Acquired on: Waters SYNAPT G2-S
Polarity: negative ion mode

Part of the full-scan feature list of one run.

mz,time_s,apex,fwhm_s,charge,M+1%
167.107,361,6.5e2,7,-,-
257.049,361,5.5e2,13,-,-
379.169,361,5.1e2,8,-,-
149.061,361,3.8e2,8,-,-
572.998,361,3.0e2,7,-,-
384.150,361,2.7e2,5,-,-
281.139,362,3.2e3,13,-,-
349.003,362,3.0e3,7,-,-
411.202,362,2.2e3,3,-,-
282.137,362,1.7e3,3,-,-
273.170,362,1.6e3,5,-,-
269.045,362,1.5e3,25,-,-
463.158,362,1.5e3,5,-,-
255.160,362,1.3e3,6,-,-
367.177,362,1.2e3,5,-,-
375.202,362,1.1e3,5,-,-
432.227,362,1.1e3,3,-,-
232.975,362,1.0e3,7,-,-
313.165,362,9.7e2,6,-,-
270.171,362,9.6e2,6,-,-
390.195,362,9.2e2,4,1,34
283.155,362,7.9e2,9,-,-
354.990,362,7.4e2,4,-,-
379.177,362,5.9e2,8,-,-
569.098,362,4.5e2,11,-,-
385.186,363,4.8e3,5,-,-
429.213,363,3.8e3,10,1,26
335.008,363,1.4e3,9,-,-
419.229,363,1.3e3,8,-,-
457.207,363,1.1e3,10,-,-
459.225,363,9.4e2,6,-,-
391.225,363,7.3e2,6,-,-
387.167,364,1.6e3,20,-,-
475.088,364,1.5e3,12,-,-
466.202,365,1.8e3,5,-,-
435.170,365,9.3e2,5,-,-
437.829,365,8.2e2,8,-,-
438.760,366,1.5e3,3,-,-
438.983,366,1.1e3,7,-,-
437.809,366,9.3e2,5,-,-
438.740,366,9.1e2,4,-,-
439.195,366,8.9e2,8,-,-
689.821,366,7.0e2,5,2,91
909.632,366,5.4e2,6,-,-
438.935,366,5.0e2,7,-,-
438.805,367,1.3e3,4,3,57
439.005,367,1.3e3,7,-,-
438.891,367,1.3e3,6,-,-
438.853,367,1.3e3,5,2,52
438.926,367,1.1e3,4,-,-
438.018,367,1.1e3,5,-,-
439.025,367,1.0e3,5,3,63
439.048,367,1.0e3,6,-,-
438.229,367,9.3e2,6,2,77
438.086,367,8.5e2,7,-,-
689.117,367,7.9e2,6,-,-
689.034,367,7.3e2,6,-,-
690.621,367,6.8e2,6,-,-
434.954,367,6.7e2,5,-,-
909.271,367,6.7e2,7,2,67
688.747,367,6.6e2,8,-,-
437.848,367,6.3e2,7,-,-
910.253,367,6.1e2,7,-,-
689.798,367,5.9e2,4,3,136
908.998,367,5.9e2,6,3,160
908.817,367,5.4e2,7,3,100
689.267,367,4.6e2,5,-,-
909.113,367,4.0e2,4,3,188
437.757,368,1.2e3,5,-,-
438.102,368,1.2e3,5,-,-
439.179,368,1.0e3,7,-,-
438.911,368,9.9e2,5,-,-
437.778,368,9.3e2,7,-,-
909.563,368,8.8e2,5,-,-
688.831,368,8.2e2,6,-,-
438.161,368,8.0e2,5,-,-
689.915,368,7.0e2,5,-,-
437.798,368,6.7e2,6,-,-
689.880,368,6.6e2,7,3,106
239.092,368,6.5e2,5,-,-
437.644,368,6.4e2,5,-,-
690.076,368,6.1e2,5,-,-
688.593,368,5.9e2,6,3,104
115.122,368,5.6e2,5,-,-
689.497,368,5.3e2,5,-,-
690.495,368,5.2e2,4,-,-
909.942,368,4.2e2,8,-,-
181.917,368,3.6e2,6,-,-
402.170,370,3.3e3,4,-,-
439.060,370,1.6e3,7,-,-
438.968,370,1.4e3,8,-,-
439.123,370,1.4e3,7,-,-
437.983,370,1.2e3,7,-,-
437.902,370,9.8e2,6,-,-
439.209,370,9.7e2,5,-,-
439.081,370,9.1e2,6,-,-
438.006,370,8.1e2,7,-,-
690.386,370,6.6e2,7,-,-
909.185,370,6.3e2,6,-,-
445.157,370,6.3e2,6,-,-
688.897,370,5.6e2,4,-,-
269.174,371,4.9e2,11,-,-
444.039,371,4.9e2,6,-,-
254.139,372,2.2e3,5,-,-
359.171,372,7.6e2,5,-,-
169.123,373,4.3e3,5,-,-
201.113,373,3.2e3,4,-,-
456.169,373,2.0e3,5,-,-
381.158,373,2.0e3,7,-,-
285.081,373,5.3e2,5,-,-
193.035,374,2.2e3,5,-,-
387.165,374,1.9e3,7,-,-
258.991,374,1.6e3,28,-,-
217.017,374,5.8e2,11,-,-
401.181,375,3.4e3,7,-,-
367.049,375,1.4e3,17,-,-
350.005,375,5.2e2,6,-,-
255.160,376,3.5e3,6,-,-
348.148,376,3.0e3,6,-,-
165.019,376,2.7e3,3,-,-
218.996,376,1.8e3,8,-,-
475.123,376,1.8e3,3,-,-
262.112,376,1.0e3,4,-,-
557.133,376,7.4e2,12,1,30
353.029,376,5.4e2,11,-,-
241.144,376,4.5e2,5,-,-
320.935,376,3.5e2,8,-,-
371.133,377,3.0e3,4,-,-
284.150,377,1.1e3,4,-,-
204.981,377,9.8e2,6,-,-
577.249,377,9.2e2,4,-,-
413.181,377,9.2e2,15,-,-
388.179,377,7.6e2,6,-,-
529.066,377,7.3e2,10,-,-
257.175,377,6.9e2,4,-,-
264.124,377,6.3e2,4,-,-
157.014,377,5.7e2,6,-,-
265.144,377,4.0e2,8,-,-
554.106,377,3.7e2,25,-,-
271.155,378,5.1e3,4,-,-
371.207,378,4.8e3,3,-,-
385.186,378,3.7e3,5,1,19
429.212,378,2.5e3,5,1,32
411.165,378,1.5e3,5,-,-
425.181,378,1.1e3,9,-,-
399.167,378,1.0e3,5,-,-
354.138,378,5.9e2,4,-,-
509.039,378,3.0e2,34,-,-
563.271,379,2.6e3,5,-,-
196.098,379,2.4e3,5,-,-
375.201,379,1.7e3,7,-,-
349.165,379,1.3e3,8,-,-
361.187,379,8.2e2,8,-,-
287.186,379,6.8e2,8,-,-
256.155,379,5.4e2,7,-,-
285.171,379,4.2e2,8,-,-
426.165,379,3.9e2,5,-,-
200.129,380,4.6e3,4,-,-
329.160,380,2.1e3,4,-,-
346.168,380,1.3e3,5,-,-
297.170,380,1.3e3,6,-,-
403.196,380,1.3e3,6,-,-
407.131,380,1.2e3,5,-,-
341.124,380,1.2e3,8,-,-
543.044,380,1.0e3,11,-,-
525.031,380,7.0e2,9,-,-
350.107,380,6.3e2,3,-,-
349.132,380,5.3e2,10,-,-
214.144,380,4.1e2,13,-,-
414.185,380,2.8e2,6,-,-
428.199,380,2.6e2,10,-,-
155.107,382,4.7e3,3,-,-
525.235,382,4.0e3,4,1,29
334.167,382,2.5e3,3,-,-
375.156,382,1.9e3,3,-,-
240.124,382,1.5e3,4,-,-
296.186,382,1.4e3,3,-,-
433.207,382,1.3e3,5,-,-
153.128,382,1.2e3,3,-,-
359.171,382,1.1e3,5,-,-
455.193,382,9.7e2,4,1,30
675.171,382,9.7e2,3,-,-
352.123,382,8.7e2,4,-,-
309.135,382,6.4e2,7,-,-
459.227,382,5.5e2,8,-,-
103.003,382,4.9e2,7,-,-
381.028,382,4.7e2,7,-,-
225.149,382,3.9e2,11,-,-
351.181,382,3.7e2,11,-,-
413.218,383,4.7e3,4,-,-
417.209,383,3.6e3,7,-,-
393.064,383,2.8e3,9,1,21
304.121,383,2.4e3,7,-,-
367.012,383,2.1e3,8,1,19
457.209,383,1.4e3,10,-,-
429.174,383,1.4e3,13,-,-
210.113,383,1.4e3,4,-,-
267.123,383,1.3e3,11,-,-
399.202,383,1.1e3,4,-,-
367.175,383,9.8e2,12,-,-
